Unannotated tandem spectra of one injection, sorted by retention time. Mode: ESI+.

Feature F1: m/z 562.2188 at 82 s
strong (over 33%): 280.1183 281.1215
medium (8 to 33%): 166.0864 234.1124 252.1189 262.1099 387.0826 412.1586 465.1991 523.1973

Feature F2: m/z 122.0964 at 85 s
strong (over 33%): 77.0385 79.0536 103.0542 105.0693
medium (8 to 33%): 91.0540 95.0504 105.0438
weak (up to 8%): 80.0498 115.0055 119.0799

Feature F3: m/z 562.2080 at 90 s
strong (over 33%): 97.0307 234.1130 262.1070 280.1143 281.1237
medium (8 to 33%): 101.0766 217.1226 299.1356 430.1864 432.1419

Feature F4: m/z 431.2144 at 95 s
strong (over 33%): 234.1126 262.1063 280.1191 281.1234 318.1324
medium (8 to 33%): 86.0615 143.0820 171.0796 205.0822 216.1026

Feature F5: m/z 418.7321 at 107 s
strong (over 33%): 120.0794 129.1015 183.1133 201.1245
medium (8 to 33%): 84.0431 84.0803 186.1232 240.1336 276.1619 315.1653

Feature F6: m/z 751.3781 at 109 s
strong (over 33%): 751.3712
medium (8 to 33%): 136.0746 301.1872 451.1880 469.2709 491.0695 508.0442 526.5835 538.7078 748.8456

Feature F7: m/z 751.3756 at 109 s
strong (over 33%): 751.3751
medium (8 to 33%): 226.1180 301.1848 340.2046 372.2249 380.1610 412.8938 451.1870 470.0524 714.0488

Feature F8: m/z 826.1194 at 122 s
strong (over 33%): 622.0292
medium (8 to 33%): 188.0717 205.0963 623.0334
weak (up to 8%): 146.0605 234.1146 446.4997 540.0439 637.2516 640.7274

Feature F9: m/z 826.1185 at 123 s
strong (over 33%): 622.0304
medium (8 to 33%): 188.0713 205.0986 623.0308
weak (up to 8%): 132.0813 159.0883 189.0762 540.0085 624.0080

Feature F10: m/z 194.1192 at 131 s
strong (over 33%): 107.0487 135.0439
medium (8 to 33%): 80.0482 84.0793 118.9191 120.0797 136.0445 180.9082 188.9325
weak (up to 8%): 134.9450

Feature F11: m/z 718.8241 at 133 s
strong (over 33%): 244.1305 414.1974 511.2508 654.7971 655.2972 655.7953 681.3175 718.8239
medium (8 to 33%): 617.2820 645.7878

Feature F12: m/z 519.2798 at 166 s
strong (over 33%): 86.0953 116.0695 136.0764 292.1317
medium (8 to 33%): 127.0894 181.0983 197.1030 202.0879 438.1671 517.2764

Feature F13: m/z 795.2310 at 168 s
strong (over 33%): 795.2311
medium (8 to 33%): 213.1210
weak (up to 8%): 104.0540 155.0838 167.0912 171.1132 185.0934 212.1004 226.1236 493.1617

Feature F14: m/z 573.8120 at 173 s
strong (over 33%): 116.0694 187.1084
medium (8 to 33%): 110.0717 183.1503 215.1027 244.0938 251.1484 365.1902 459.7312 478.2717

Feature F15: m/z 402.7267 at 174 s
strong (over 33%): 110.0716 116.0700 348.1693 366.1820 367.1832
medium (8 to 33%): 86.0948 120.0841 233.1368 251.1505 261.1337

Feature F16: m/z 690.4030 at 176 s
strong (over 33%): 213.1235
medium (8 to 33%): 84.0468 183.1498 201.1178 214.1283 215.1323 299.1047 528.3007 633.8544 634.3555

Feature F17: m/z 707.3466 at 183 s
strong (over 33%): 707.3474
medium (8 to 33%): 578.8102
weak (up to 8%): 116.0669 136.0751 244.1323 588.3111 590.3258 635.8041 644.0116 658.8406

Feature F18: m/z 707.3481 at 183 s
strong (over 33%): 707.3459
medium (8 to 33%): 562.7631 587.3063 587.8098 635.8159 635.8393 636.8183 644.0082 698.8212
weak (up to 8%): 364.1431

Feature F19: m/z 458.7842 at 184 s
strong (over 33%): 110.0715 229.1560 347.1855 365.1938
medium (8 to 33%): 137.0593 233.1433 302.1599 325.1910 348.1888 366.1898

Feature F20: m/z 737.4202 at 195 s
strong (over 33%): 229.1553
medium (8 to 33%): 302.2154 320.1277 387.0447 477.2385 622.4244 657.3409 661.8586 706.3840 708.3373

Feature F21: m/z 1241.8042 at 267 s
strong (over 33%): 429.2620 447.2713 835.5351 836.5380
medium (8 to 33%): 430.2646 837.5409
weak (up to 8%): 389.2728 424.3073 431.2669 448.2695

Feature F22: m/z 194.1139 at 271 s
strong (over 33%): 107.0491 135.0441
medium (8 to 33%): 136.0427 136.9317 159.9473
weak (up to 8%): 114.0157 130.9272 134.0697 167.0602 168.9248

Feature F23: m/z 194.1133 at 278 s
strong (over 33%): 107.0478 135.0428
medium (8 to 33%): 76.9267 84.9590 106.9832 115.9604 121.0291 136.0448 141.9681 154.9393

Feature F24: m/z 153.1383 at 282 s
strong (over 33%): 153.1407
medium (8 to 33%): 84.9597 92.8973 106.0643 119.9522 121.0863 123.0929 125.1081 126.0539 130.0752

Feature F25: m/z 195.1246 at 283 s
strong (over 33%): 107.0495 135.0439
weak (up to 8%): 90.9470 124.9616 140.9539 157.8675 183.0710 186.9399 188.9088 192.9760

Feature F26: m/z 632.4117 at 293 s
strong (over 33%): 355.2636
medium (8 to 33%): 356.2682 373.2750 447.2419 465.2533 466.2564
weak (up to 8%): 374.2777 431.2782 448.2453 483.2613

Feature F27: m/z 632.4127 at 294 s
strong (over 33%): 355.2622
medium (8 to 33%): 356.2665 373.2737 447.2428 465.2532
weak (up to 8%): 374.2769 431.2780 448.2451 466.2528 483.2610

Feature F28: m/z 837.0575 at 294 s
strong (over 33%): 431.2772
medium (8 to 33%): 355.2633 373.2743 432.2805
weak (up to 8%): 374.2782 426.3207 433.2829 449.2876

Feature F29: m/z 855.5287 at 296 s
strong (over 33%): 447.2448 465.2543 855.5280
medium (8 to 33%): 355.2705 373.2814 431.2855 453.2597 466.2552
weak (up to 8%): 448.2468 689.3565

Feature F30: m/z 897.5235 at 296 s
strong (over 33%): 489.2359
medium (8 to 33%): 431.2746 490.2380 491.2336 492.2288
weak (up to 8%): 355.2574 356.2667 432.2808 453.2606 465.2579

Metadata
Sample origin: Bacteroides salyersiae
Mass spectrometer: maXis
Study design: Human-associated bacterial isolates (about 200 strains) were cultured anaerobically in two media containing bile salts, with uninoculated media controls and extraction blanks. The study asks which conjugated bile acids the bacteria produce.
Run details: time: 72 h anaerobic incubation; material: bacterial culture; strain: Bacteroides salyersiae CL02T12C01; medium: fecal culture medium with bile salts; method: polar C18 reverse phase, positive ESI, maXis Q-ToF; extract: methanol
Project: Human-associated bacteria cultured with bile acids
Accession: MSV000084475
